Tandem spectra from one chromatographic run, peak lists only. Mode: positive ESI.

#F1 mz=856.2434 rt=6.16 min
184.072 100
225.061 7
269.001 10
282.049 8
342.030 6
356.071 8
357.057 5
357.075 9
358.051 5
358.073 11
359.065 10
371.109 5
373.095 15
374.092 9
375.095 15
391.120 5
431.073 9
433.077 7
447.127 5
448.105 6
449.127 5
506.087 5
523.139 7
526.315 6
796.487 11
797.492 7
806.560 4
821.208 45

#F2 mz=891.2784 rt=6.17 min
59.063 7
86.096 2
184.074 6
184.094 1
198.087 1
614.564 1
806.557 8
806.577 6
806.608 2
807.543 3
807.567 2
808.541 2
808.572 11
808.612 1
820.611 1
831.567 1
832.548 3
832.584 5
832.629 1
833.578 17
833.638 2
873.658 1
891.278 100

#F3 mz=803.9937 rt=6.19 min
184.073 100
185.076 13
621.476 5
621.506 5
745.465 7
745.503 4
745.566 5
758.574 6
782.570 79
783.566 92
784.581 35
801.018 4

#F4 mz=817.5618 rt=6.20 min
184.073 15
758.571 8
759.572 100
806.577 7

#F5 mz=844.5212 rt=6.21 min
184.073 4
185.079 1
186.075 2
518.334 1
588.256 1
627.532 1
661.435 2
661.473 1
759.579 4
773.569 3
785.451 14
785.505 1
785.574 3
785.613 2
786.549 2
786.579 11
827.489 2
844.527 100

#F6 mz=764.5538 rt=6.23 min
184.073 4
579.535 29
623.503 100

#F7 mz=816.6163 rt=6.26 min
184.073 13
758.570 100
816.615 29

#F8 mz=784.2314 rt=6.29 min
125.000 4
184.073 100
185.076 20
186.077 5

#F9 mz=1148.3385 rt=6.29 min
184.072 6
597.485 3
721.480 8
758.563 77
759.582 3
780.547 100
781.559 5
1148.330 36

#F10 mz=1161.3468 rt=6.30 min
184.073 15
597.493 6
598.507 4
721.486 4
722.484 6
758.561 86
759.566 48
759.604 14
760.544 4
760.565 10
760.594 4
780.550 75
781.528 12
781.558 62
782.562 89
783.566 34
784.555 5
784.578 3
804.535 18
804.562 14
804.590 3
805.547 42
806.561 24
1161.341 100

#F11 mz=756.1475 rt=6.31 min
124.999 7
184.073 100
185.074 7
737.599 3

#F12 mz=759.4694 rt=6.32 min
86.098 4
125.000 10
184.072 100
184.962 5
185.075 36
496.337 3
497.341 4
757.149 14

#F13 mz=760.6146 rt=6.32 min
86.098 3
125.000 7
184.073 100
185.076 58
186.077 35
758.148 14

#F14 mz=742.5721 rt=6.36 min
184.073 10
313.273 4
314.276 5
599.498 9
600.506 14
601.510 100

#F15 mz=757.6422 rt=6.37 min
184.073 100
185.076 8

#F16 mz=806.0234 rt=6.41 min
146.982 4
184.073 100
185.077 4
601.524 9
622.483 5
623.498 39
745.483 3
746.476 11
747.493 45
747.585 8
759.569 4
780.555 9
781.551 13
784.585 62
785.591 74
786.594 36

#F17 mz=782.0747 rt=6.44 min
184.073 100
598.478 4
598.500 3
722.482 5
758.565 7
759.574 6
761.575 4
780.543 4

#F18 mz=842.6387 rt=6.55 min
184.073 10
784.583 100
842.634 20

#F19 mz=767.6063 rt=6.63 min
184.073 100
185.076 21
527.332 4
625.517 4
626.522 55
765.128 6

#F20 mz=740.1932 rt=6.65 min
146.983 6
184.074 25
313.279 13
551.510 23
599.502 100
599.530 12
681.498 45

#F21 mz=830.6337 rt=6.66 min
184.072 12
647.501 6
771.491 6
772.585 100

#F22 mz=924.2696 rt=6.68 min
207.031 2
221.084 2
223.064 5
266.999 5
281.051 13
297.082 5
341.018 17
355.070 47
371.101 51
415.035 3
429.089 44
445.120 34
503.108 8
519.137 8
577.125 2
593.158 2
651.141 4
873.199 2
889.233 31
924.268 100

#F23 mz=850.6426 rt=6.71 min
184.074 16
792.590 100
850.639 31

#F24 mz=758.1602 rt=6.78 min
184.073 100

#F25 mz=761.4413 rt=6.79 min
86.098 4
125.000 9
184.073 100
184.962 5
185.075 39
496.337 3
497.342 4
759.159 16

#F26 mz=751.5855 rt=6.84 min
203.178 5
204.183 3
269.227 3
270.232 3
292.299 4
361.274 88
362.277 100
364.261 5
387.289 8
388.294 10
390.276 68
391.279 65
464.310 3
465.320 3
484.285 7
485.286 11
609.527 6
610.526 82
733.537 10
749.149 4

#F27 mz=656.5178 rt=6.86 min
121.102 2
145.102 2
161.132 2
173.140 2
185.131 3
201.165 5
267.211 7
285.224 9
309.041 2
309.057 2
311.254 2
335.261 15
337.275 43
359.265 7
361.287 2
591.380 4
621.425 5
621.490 63
639.497 53
639.601 2
656.524 100

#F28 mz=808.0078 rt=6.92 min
184.072 52
185.078 6
625.521 21
749.508 25
786.599 84
787.603 100
787.662 4
788.574 6
788.602 28

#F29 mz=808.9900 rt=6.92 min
146.981 10
184.073 56
603.536 20
625.516 89
626.516 6
749.505 100
750.507 6
786.602 8
787.604 11
787.655 4
788.607 10
789.619 4
790.606 4

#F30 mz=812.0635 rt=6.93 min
125.000 4
184.073 100
185.076 16

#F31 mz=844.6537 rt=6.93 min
184.073 11
786.600 100
844.648 26

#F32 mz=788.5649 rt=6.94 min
125.000 7
184.072 100
185.075 55
186.077 30
786.091 14

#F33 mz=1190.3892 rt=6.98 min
184.073 5
749.514 6
786.594 75
787.610 6
808.580 100
809.594 3
1190.380 53

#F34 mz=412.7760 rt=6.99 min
319.196 100
412.777 33

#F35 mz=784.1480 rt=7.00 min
184.073 100
185.076 5
780.574 3

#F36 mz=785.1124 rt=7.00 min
124.999 4
184.073 100
185.075 7
603.536 4
604.537 3
760.587 12
761.581 9
782.560 8
783.563 10
783.595 4

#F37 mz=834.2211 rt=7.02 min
184.072 85
267.000 3
281.052 5
341.018 6
355.070 22
371.101 26
429.087 12
445.121 15
650.514 3
651.528 10
775.526 14
834.215 100

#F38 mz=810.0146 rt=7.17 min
184.073 100
626.514 5
750.512 6
807.633 3

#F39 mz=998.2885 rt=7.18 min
221.084 2
223.062 2
266.998 3
281.051 9
297.081 2
341.018 9
355.070 26
371.101 32
415.037 2
429.088 23
445.120 22
503.107 13
519.135 5
593.154 1
725.165 1
741.196 1
947.215 2
963.248 21
995.098 1
998.286 100

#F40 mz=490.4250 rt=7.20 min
100.115 3
165.094 13
207.100 41
413.384 12
431.389 11
473.266 16
473.398 100

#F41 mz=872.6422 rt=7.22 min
184.073 35
403.247 4
439.271 12
785.659 5
813.621 13
814.622 100

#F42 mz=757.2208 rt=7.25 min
166.058 3
184.073 100
264.267 3
616.568 3
732.576 14
739.635 21

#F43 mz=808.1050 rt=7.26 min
184.073 53
579.506 3
579.539 8
598.564 16
624.561 67
625.523 16
625.560 21
625.606 4
651.525 15
651.602 3
667.573 4
722.543 17
748.557 100
749.495 19
749.551 20
749.586 11
775.540 9
780.528 4
781.619 50
781.684 5
782.596 11
782.618 3
805.763 3
805.996 3
808.111 6

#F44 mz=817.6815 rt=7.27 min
184.073 22
465.344 4
655.597 2
758.511 4
759.572 3
759.638 33
799.660 2
817.677 100

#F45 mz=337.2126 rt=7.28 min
59.063 100
81.074 3
337.212 63

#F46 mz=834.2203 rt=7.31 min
184.072 2
223.063 3
266.998 4
281.050 7
297.082 3
341.018 6
355.069 25
371.100 30
429.087 10
445.116 13
447.099 2
650.581 2
651.533 1
651.580 1
774.578 2
775.514 2
775.574 3
834.219 100

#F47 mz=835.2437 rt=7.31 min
184.073 13
207.029 4
223.062 15
224.063 5
266.998 12
267.999 6
281.050 28
282.051 15
297.082 9
298.083 5
341.019 18
342.015 13
355.069 85
356.068 69
371.101 100
372.100 80
429.089 27
430.088 29
445.119 35
446.119 40
447.096 5
448.097 5
651.587 5
652.524 5
652.595 3
775.574 4
776.513 5
776.581 7

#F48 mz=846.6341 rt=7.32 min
184.072 16
788.614 100
846.640 86

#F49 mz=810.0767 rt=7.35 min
146.980 7
184.073 100
605.542 10
605.569 4
624.591 4
625.577 4
626.571 13
626.609 7
627.536 33
748.567 4
749.602 4
750.519 7
750.560 11
750.597 15
751.519 31
751.544 12
775.616 6
781.603 4
785.608 12
785.653 20
786.584 5
786.620 4
786.656 13
786.679 6
788.613 7
807.633 36
808.016 5
808.570 7

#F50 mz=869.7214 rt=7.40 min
184.073 12
811.667 100
869.719 15

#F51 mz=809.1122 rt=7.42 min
146.980 4
184.072 45
505.332 4
506.353 6
603.535 4
605.536 5
624.563 19
625.506 9
625.568 36
626.497 4
626.564 7
627.538 5
628.613 5
650.597 4
748.559 19
749.563 62
750.503 14
750.537 6
750.588 10
751.526 18
762.622 4
784.574 18
786.571 5
788.613 30
789.608 4
790.640 8
791.652 10
809.102 100

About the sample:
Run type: pooled QC
Method: positive mode
Project: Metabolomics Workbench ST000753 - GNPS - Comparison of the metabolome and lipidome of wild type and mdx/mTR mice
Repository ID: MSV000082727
